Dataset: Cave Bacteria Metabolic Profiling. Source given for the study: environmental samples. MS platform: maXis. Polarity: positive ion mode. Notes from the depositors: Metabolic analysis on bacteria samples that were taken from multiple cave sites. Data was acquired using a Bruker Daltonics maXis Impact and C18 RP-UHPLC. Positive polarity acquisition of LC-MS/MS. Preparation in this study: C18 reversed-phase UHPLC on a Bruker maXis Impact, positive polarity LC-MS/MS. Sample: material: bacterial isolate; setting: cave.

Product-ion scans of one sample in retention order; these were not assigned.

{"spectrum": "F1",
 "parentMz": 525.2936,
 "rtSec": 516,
 "productMz": [172.101, 184.890, 191.001, 192.960, 196.981, 200.037, 214.248, 217.074, 268.129, 287.121, 301.148, 407.813, 522.610, 525.295],
 "I": [5, 15, 5, 6, 6, 6, 5, 5, 5, 5, 5, 6, 5, 100]}

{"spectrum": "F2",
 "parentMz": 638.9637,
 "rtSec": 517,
 "productMz": [117.094, 119.013, 157.110, 163.911, 181.087, 184.892, 271.161, 301.148, 319.247, 389.250, 447.300, 506.348, 621.432, 636.424],
 "I": [62, 62, 59, 57, 64, 81, 80, 59, 55, 78, 92, 75, 100, 75]}

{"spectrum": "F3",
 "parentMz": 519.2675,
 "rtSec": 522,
 "productMz": [87.045, 133.087, 172.098, 251.053, 251.281, 307.113, 308.114, 363.177, 364.179, 419.242, 517.225, 517.395, 517.439, 519.267],
 "I": [4, 4, 8, 8, 4, 12, 7, 16, 9, 5, 10, 5, 4, 100]}

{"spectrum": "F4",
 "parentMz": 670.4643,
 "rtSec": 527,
 "productMz": [81.034, 117.094, 214.113, 283.268, 321.268, 378.012, 389.271, 447.288, 563.383, 636.919, 664.754, 667.407, 668.423, 670.467],
 "I": [4, 4, 5, 4, 4, 4, 6, 5, 6, 4, 4, 5, 8, 100]}

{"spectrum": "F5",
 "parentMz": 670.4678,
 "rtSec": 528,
 "productMz": [132.987, 163.973, 172.098, 184.890, 331.211, 355.026, 371.259, 384.241, 389.258, 393.283, 446.720, 447.346, 563.389, 670.466],
 "I": [3, 3, 4, 3, 3, 4, 4, 3, 5, 3, 4, 3, 4, 100]}

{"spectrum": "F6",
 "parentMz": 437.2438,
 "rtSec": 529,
 "productMz": [130.088, 134.106, 147.087, 158.997, 159.087, 170.082, 184.891, 185.921, 252.877, 253.176, 253.877, 388.778, 435.315, 437.243],
 "I": [7, 7, 7, 8, 7, 7, 15, 7, 7, 8, 6, 7, 8, 100]}

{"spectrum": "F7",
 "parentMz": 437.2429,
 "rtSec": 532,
 "productMz": [107.090, 107.966, 119.086, 135.002, 184.891, 233.073, 318.076, 351.781, 354.792, 359.183, 377.412, 382.997, 394.251, 437.240],
 "I": [6, 6, 6, 7, 10, 6, 6, 6, 6, 6, 8, 6, 6, 100]}

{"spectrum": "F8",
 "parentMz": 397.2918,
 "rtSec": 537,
 "productMz": [95.087, 115.965, 118.070, 127.076, 149.026, 161.131, 166.169, 172.099, 198.015, 203.187, 216.860, 230.033, 288.160, 397.291],
 "I": [12, 12, 13, 10, 14, 11, 12, 11, 10, 12, 11, 10, 12, 100]}

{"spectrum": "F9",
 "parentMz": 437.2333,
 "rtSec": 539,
 "productMz": [95.087, 119.084, 139.114, 155.118, 167.036, 174.995, 184.890, 223.160, 252.884, 252.944, 345.285, 363.818, 417.413, 437.236],
 "I": [7, 8, 7, 6, 6, 7, 14, 7, 8, 7, 7, 7, 7, 100]}

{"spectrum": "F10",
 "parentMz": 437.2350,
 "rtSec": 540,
 "productMz": [68.036, 93.070, 151.121, 151.148, 159.006, 183.080, 184.887, 196.060, 205.178, 219.170, 219.877, 233.128, 390.816, 437.235],
 "I": [8, 6, 6, 5, 6, 6, 10, 7, 5, 6, 6, 6, 6, 100]}

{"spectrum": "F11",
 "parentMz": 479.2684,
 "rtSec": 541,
 "productMz": [97.100, 125.094, 172.097, 194.080, 214.010, 251.045, 252.047, 267.169, 273.145, 302.817, 336.172, 379.019, 403.193, 479.268],
 "I": [7, 7, 8, 8, 7, 13, 8, 8, 7, 9, 9, 8, 9, 100]}

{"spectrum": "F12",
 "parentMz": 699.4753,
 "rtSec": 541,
 "productMz": [117.093, 158.135, 185.888, 206.127, 233.183, 284.818, 362.766, 366.128, 389.244, 441.280, 609.651, 695.980, 697.419, 699.477],
 "I": [4, 4, 4, 4, 4, 4, 4, 4, 6, 4, 4, 4, 4, 100]}
